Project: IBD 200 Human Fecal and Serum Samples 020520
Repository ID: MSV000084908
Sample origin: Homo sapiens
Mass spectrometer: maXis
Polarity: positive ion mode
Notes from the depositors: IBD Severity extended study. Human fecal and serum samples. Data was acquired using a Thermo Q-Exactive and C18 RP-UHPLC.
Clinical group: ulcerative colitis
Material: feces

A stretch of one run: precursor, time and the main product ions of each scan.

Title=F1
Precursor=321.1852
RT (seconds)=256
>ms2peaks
• 83.085, 159
• 108.081, 999
• 126.093, 165
• 134.097, 71
• 136.076, 766
• 150.091, 745
• 168.103, 348
• 178.086, 212
• 196.096, 91
• 233.164, 53

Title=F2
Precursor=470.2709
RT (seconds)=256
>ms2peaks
• 126.091, 57
• 166.086, 123
• 180.102, 87
• 285.159, 44
• 345.181, 999
• 346.183, 232
• 470.266, 330

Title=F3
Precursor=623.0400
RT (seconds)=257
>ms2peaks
• 393.970, 158
• 413.975, 100
• 415.972, 110
• 455.987, 122
• 475.993, 193
• 477.991, 302
• 540.006, 934
• 541.007, 109
• 558.018, 253
• 623.033, 999

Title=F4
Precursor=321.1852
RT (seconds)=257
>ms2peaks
• 83.085, 211
• 108.081, 999
• 109.085, 151
• 126.091, 239
• 136.076, 811
• 150.091, 967
• 168.103, 559
• 178.088, 211
• 196.099, 138
• 233.165, 82

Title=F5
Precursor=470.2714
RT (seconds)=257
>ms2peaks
• 83.085, 82
• 126.092, 69
• 166.088, 67
• 180.102, 100
• 272.150, 65
• 325.203, 62
• 345.179, 999
• 346.184, 222
• 347.184, 97
• 470.270, 372

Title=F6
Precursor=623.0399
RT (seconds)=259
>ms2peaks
• 331.955, 124
• 393.971, 143
• 413.979, 129
• 455.988, 161
• 475.993, 195
• 477.989, 325
• 540.006, 873
• 541.007, 106
• 558.016, 282
• 623.032, 999

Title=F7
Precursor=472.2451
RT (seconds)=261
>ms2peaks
• 123.043, 41
• 124.076, 55
• 168.063, 57
• 180.102, 999
• 181.105, 101
• 303.170, 196
• 347.160, 110
• 348.171, 47

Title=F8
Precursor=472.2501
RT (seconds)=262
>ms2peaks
• 124.077, 78
• 168.065, 78
• 180.102, 999
• 181.107, 156
• 303.171, 113
• 347.166, 115
• 348.155, 42

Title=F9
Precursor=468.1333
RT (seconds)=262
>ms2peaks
• 180.102, 999
• 201.057, 236
• 303.169, 65
• 347.160, 128
• 364.087, 59
• 374.068, 139
• 388.086, 96
• 392.078, 187
• 404.114, 87
• 448.100, 65

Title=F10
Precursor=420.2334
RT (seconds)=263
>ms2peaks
• 83.087, 65
• 126.091, 48
• 235.122, 134
• 295.144, 999
• 296.149, 264

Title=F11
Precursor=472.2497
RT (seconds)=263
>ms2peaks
• 108.083, 167
• 168.066, 133
• 168.101, 269
• 180.102, 999
• 181.105, 81
• 288.112, 63
• 303.168, 88
• 346.135, 92
• 347.158, 82
• 433.152, 63

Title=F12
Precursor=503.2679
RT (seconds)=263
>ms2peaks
• 180.101, 95
• 212.103, 53
• 257.078, 74
• 269.100, 68
• 302.117, 56
• 326.150, 65
• 333.177, 63
• 346.145, 66
• 501.250, 57
• 503.261, 999

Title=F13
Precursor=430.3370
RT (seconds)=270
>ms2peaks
• 81.035, 31
• 100.076, 30
• 107.085, 29
• 128.071, 294
• 129.075, 32
• 159.118, 28
• 161.132, 41
• 256.211, 24
• 273.224, 93
• 430.332, 999

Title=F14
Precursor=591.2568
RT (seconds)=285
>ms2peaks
• 180.102, 93
• 266.099, 240
• 308.144, 182
• 310.158, 82
• 396.164, 108
• 397.161, 75
• 438.207, 154
• 456.218, 999
• 457.222, 312
• 482.194, 172

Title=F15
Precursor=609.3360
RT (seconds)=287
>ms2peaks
• 124.076, 99
• 180.103, 999
• 181.107, 172
• 182.083, 68
• 287.141, 52
• 303.171, 247
• 304.176, 45
• 317.150, 61
• 484.244, 125
• 485.244, 42

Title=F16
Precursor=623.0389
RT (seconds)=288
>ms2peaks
• 331.955, 99
• 393.970, 160
• 415.973, 102
• 455.986, 108
• 475.997, 138
• 477.990, 367
• 540.006, 913
• 541.011, 94
• 558.018, 275
• 623.032, 999

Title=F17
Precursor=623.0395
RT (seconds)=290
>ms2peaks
• 331.954, 102
• 393.972, 115
• 413.979, 89
• 415.974, 120
• 455.992, 173
• 475.992, 162
• 477.990, 315
• 540.007, 922
• 558.018, 294
• 623.032, 999

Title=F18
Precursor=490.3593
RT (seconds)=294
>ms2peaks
• 161.133, 169
• 255.211, 217
• 273.221, 520
• 274.225, 141
• 383.295, 354
• 412.320, 324
• 430.332, 999
• 431.336, 299
• 472.344, 190
• 490.353, 272

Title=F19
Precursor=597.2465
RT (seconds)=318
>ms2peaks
• 79.053, 372
• 180.102, 410
• 311.143, 319
• 323.135, 362
• 422.133, 328
• 440.209, 328
• 488.188, 999
• 535.238, 637
• 537.203, 463
• 577.249, 309

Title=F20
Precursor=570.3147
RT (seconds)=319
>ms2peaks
• 180.102, 69
• 250.102, 93
• 276.119, 67
• 292.150, 263
• 362.157, 102
• 380.172, 146
• 422.212, 129
• 440.225, 999
• 466.205, 100
• 490.354, 62

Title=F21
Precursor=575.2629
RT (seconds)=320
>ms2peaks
• 250.101, 215
• 276.118, 69
• 292.150, 270
• 293.153, 62
• 362.157, 76
• 380.168, 145
• 422.212, 131
• 440.223, 999
• 441.227, 248
• 466.204, 90

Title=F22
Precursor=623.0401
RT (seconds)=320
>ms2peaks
• 393.972, 165
• 413.979, 112
• 415.974, 95
• 455.986, 180
• 475.994, 226
• 477.988, 334
• 540.006, 881
• 541.008, 97
• 558.014, 317
• 623.032, 999

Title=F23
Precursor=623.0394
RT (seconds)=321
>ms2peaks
• 331.955, 112
• 393.971, 179
• 415.971, 125
• 455.990, 190
• 475.995, 209
• 477.992, 299
• 540.007, 939
• 541.008, 89
• 558.018, 260
• 623.031, 999

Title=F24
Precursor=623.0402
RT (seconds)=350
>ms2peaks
• 331.953, 89
• 393.971, 138
• 415.976, 98
• 455.988, 137
• 475.994, 170
• 477.988, 334
• 540.006, 781
• 541.011, 111
• 558.015, 238
• 623.032, 999

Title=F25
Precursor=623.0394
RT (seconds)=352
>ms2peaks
• 331.953, 94
• 393.971, 126
• 415.971, 81
• 455.992, 125
• 475.998, 137
• 477.988, 288
• 540.005, 787
• 541.009, 123
• 558.018, 294
• 623.031, 999

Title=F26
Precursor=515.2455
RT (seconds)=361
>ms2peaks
• 238.101, 133
• 320.144, 139
• 337.150, 43
• 338.158, 499
• 339.157, 109
• 346.134, 57
• 380.201, 999
• 381.205, 272
• 406.182, 356
• 407.181, 66

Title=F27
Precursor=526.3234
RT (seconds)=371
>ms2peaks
• 145.102, 500
• 147.119, 183
• 149.133, 236
• 199.148, 165
• 215.180, 150
• 309.257, 999
• 310.260, 473
• 337.251, 460
• 355.263, 496
• 373.273, 189

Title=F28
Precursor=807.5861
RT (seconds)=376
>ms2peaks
• 415.281, 999
• 416.282, 176
• 417.280, 70
• 433.297, 158

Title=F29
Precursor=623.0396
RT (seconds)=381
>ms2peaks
• 331.954, 120
• 393.970, 168
• 413.976, 120
• 415.974, 122
• 455.988, 155
• 475.994, 184
• 477.990, 318
• 540.008, 975
• 558.019, 316
• 623.033, 999

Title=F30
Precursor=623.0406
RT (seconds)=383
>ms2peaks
• 393.972, 161
• 413.980, 88
• 415.972, 124
• 455.988, 137
• 475.993, 170
• 477.989, 293
• 540.006, 779
• 541.012, 66
• 558.018, 336
• 623.032, 999

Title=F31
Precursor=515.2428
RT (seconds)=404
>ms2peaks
• 238.104, 141
• 320.147, 248
• 338.158, 634
• 339.163, 182
• 346.125, 115
• 380.204, 999
• 381.204, 358
• 406.182, 637
• 407.185, 129
• 515.236, 105

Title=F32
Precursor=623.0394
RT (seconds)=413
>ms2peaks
• 393.972, 166
• 413.978, 158
• 415.971, 127
• 455.988, 200
• 475.995, 191
• 477.990, 359
• 540.007, 772
• 541.011, 110
• 558.017, 285
• 623.033, 999

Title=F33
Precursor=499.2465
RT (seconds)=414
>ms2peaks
• 238.105, 147
• 306.132, 103
• 320.144, 284
• 338.154, 744
• 339.160, 211
• 346.123, 149
• 380.201, 999
• 381.202, 404
• 406.184, 557
• 407.185, 181

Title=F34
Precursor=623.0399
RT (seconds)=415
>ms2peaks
• 331.955, 83
• 393.971, 135
• 413.975, 87
• 455.988, 139
• 475.997, 126
• 477.989, 338
• 540.006, 847
• 541.010, 115
• 558.019, 260
• 623.033, 999

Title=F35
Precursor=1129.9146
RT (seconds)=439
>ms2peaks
• 195.134, 68
• 341.285, 107
• 342.286, 62
• 359.296, 999
• 360.297, 188
• 381.193, 46

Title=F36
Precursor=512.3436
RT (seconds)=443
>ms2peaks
• 109.101, 374
• 135.117, 523
• 154.051, 350
• 163.148, 380
• 177.128, 446
• 236.092, 493
• 323.277, 462
• 341.284, 605
• 494.327, 999
• 495.328, 486

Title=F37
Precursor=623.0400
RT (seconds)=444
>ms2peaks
• 393.969, 151
• 413.979, 106
• 415.969, 91
• 455.988, 168
• 475.995, 135
• 477.989, 306
• 540.006, 855
• 541.007, 93
• 558.017, 273
• 623.033, 999

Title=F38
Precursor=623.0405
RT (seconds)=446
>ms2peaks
• 331.956, 91
• 393.971, 192
• 413.978, 117
• 415.974, 82
• 455.991, 155
• 475.994, 195
• 477.989, 346
• 540.008, 999
• 541.011, 111
• 558.017, 295

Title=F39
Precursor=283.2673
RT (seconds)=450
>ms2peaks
• 69.071, 863
• 79.055, 541
• 81.070, 766
• 83.086, 411
• 93.070, 970
• 95.086, 934
• 97.066, 357
• 97.102, 404
• 107.086, 999
• 121.102, 404

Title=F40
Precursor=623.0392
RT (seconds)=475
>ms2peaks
• 393.969, 170
• 413.981, 95
• 415.968, 89
• 455.985, 169
• 475.993, 209
• 477.991, 314
• 540.007, 999
• 541.007, 146
• 558.019, 268
• 623.033, 990

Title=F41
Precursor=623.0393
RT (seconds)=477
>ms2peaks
• 331.956, 105
• 393.968, 152
• 413.978, 121
• 415.971, 164
• 455.990, 185
• 475.994, 178
• 477.991, 363
• 540.006, 999
• 558.019, 305
• 623.031, 996

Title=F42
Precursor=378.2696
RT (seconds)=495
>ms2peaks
• 108.044, 265
• 109.048, 76
• 110.058, 73
• 135.027, 55
• 136.039, 999
• 137.042, 96
• 137.133, 60
• 154.051, 80
• 207.059, 44

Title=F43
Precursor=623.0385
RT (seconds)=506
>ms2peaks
• 393.971, 133
• 413.976, 158
• 415.975, 166
• 455.988, 154
• 475.993, 187
• 477.992, 306
• 540.005, 942
• 541.013, 106
• 558.017, 378
• 623.031, 999

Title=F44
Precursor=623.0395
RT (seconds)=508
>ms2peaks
• 331.955, 105
• 351.958, 94
• 393.969, 197
• 415.970, 117
• 455.987, 180
• 475.993, 178
• 477.988, 344
• 540.006, 992
• 558.015, 257
• 623.032, 999

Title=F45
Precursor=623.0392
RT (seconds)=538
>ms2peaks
• 331.953, 100
• 413.977, 133
• 415.972, 137
• 455.987, 208
• 475.994, 192
• 477.992, 390
• 540.006, 927
• 541.013, 122
• 558.019, 346
• 623.034, 999

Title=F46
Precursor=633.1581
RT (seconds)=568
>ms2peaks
• 90.978, 69
• 158.965, 68
• 223.054, 58
• 226.951, 132
• 239.088, 67
• 294.870, 62
• 362.853, 83
• 631.457, 91
• 633.149, 999

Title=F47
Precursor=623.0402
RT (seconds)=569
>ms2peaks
• 269.944, 61
• 349.962, 58
• 353.957, 78
• 393.970, 184
• 413.978, 120
• 455.988, 211
• 475.998, 197
• 477.990, 410
• 540.004, 999
• 558.017, 353

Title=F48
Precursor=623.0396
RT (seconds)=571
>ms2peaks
• 289.941, 76
• 393.971, 211
• 415.970, 125
• 455.988, 125
• 475.992, 207
• 477.989, 418
• 540.006, 922
• 541.016, 146
• 558.014, 238
• 623.033, 999

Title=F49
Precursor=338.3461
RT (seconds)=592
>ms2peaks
• 69.070, 603
• 83.086, 999
• 93.071, 472
• 95.086, 670
• 97.101, 672
• 100.076, 368
• 107.085, 432
• 109.102, 408
• 111.080, 416
• 121.102, 548

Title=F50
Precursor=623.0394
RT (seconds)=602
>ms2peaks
• 123.042, 154
• 200.954, 106
• 226.952, 278
• 393.974, 178
• 455.988, 192
• 475.998, 175
• 477.993, 381
• 540.007, 929
• 558.017, 317
• 623.031, 999

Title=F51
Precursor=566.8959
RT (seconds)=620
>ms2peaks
• 90.978, 97
• 123.042, 126
• 221.117, 159
• 226.953, 999
• 235.135, 109
• 263.122, 97
• 265.145, 129
• 362.928, 127
• 367.168, 138
• 564.335, 94

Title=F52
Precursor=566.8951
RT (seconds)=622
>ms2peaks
• 123.041, 138
• 123.079, 87
• 124.047, 89
• 158.964, 244
• 195.108, 94
• 226.952, 999
• 227.952, 145
• 251.127, 91
• 293.132, 83
• 565.293, 148

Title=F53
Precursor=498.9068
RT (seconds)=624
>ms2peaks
• 90.977, 204
• 123.044, 265
• 158.964, 519
• 181.084, 166
• 193.086, 112
• 195.098, 147
• 226.952, 999
• 369.193, 112
• 497.236, 158
• 497.270, 156

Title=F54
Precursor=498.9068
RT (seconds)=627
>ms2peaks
• 90.977, 184
• 123.044, 120
• 158.966, 473
• 181.084, 127
• 195.101, 123
• 197.080, 103
• 226.952, 999
• 237.111, 105
• 369.193, 124
• 497.242, 153

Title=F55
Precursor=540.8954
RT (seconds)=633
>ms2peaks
• 123.042, 343
• 158.964, 124
• 193.083, 134
• 200.952, 999
• 209.077, 108
• 235.129, 103
• 237.110, 113
• 251.125, 110
• 256.265, 110
• 538.255, 105

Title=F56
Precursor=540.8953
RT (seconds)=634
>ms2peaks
• 123.042, 116
• 181.082, 129
• 200.953, 999
• 226.953, 93
• 235.130, 85
• 251.126, 95
• 295.117, 83
• 295.148, 90
• 336.926, 223
• 539.278, 190

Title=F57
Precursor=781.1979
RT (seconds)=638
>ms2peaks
• 123.041, 71
• 179.070, 119
• 200.954, 70
• 216.921, 115
• 218.922, 94
• 221.113, 66
• 226.955, 107
• 426.220, 67
• 779.504, 54
• 781.190, 999

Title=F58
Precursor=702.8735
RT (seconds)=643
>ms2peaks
• 123.043, 173
• 137.058, 106
• 158.963, 147
• 200.951, 119
• 216.925, 70
• 226.952, 999
• 295.153, 88
• 362.927, 114
• 671.367, 77
• 699.538, 80

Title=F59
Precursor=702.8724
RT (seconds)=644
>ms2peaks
• 123.044, 140
• 158.966, 113
• 200.951, 152
• 226.952, 999
• 237.106, 104
• 251.123, 117
• 294.947, 114
• 295.122, 105
• 362.928, 251
• 430.914, 110

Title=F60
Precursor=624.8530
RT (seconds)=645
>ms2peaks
• 226.951, 51
• 477.989, 46
• 540.005, 118
• 622.029, 999
• 623.030, 165
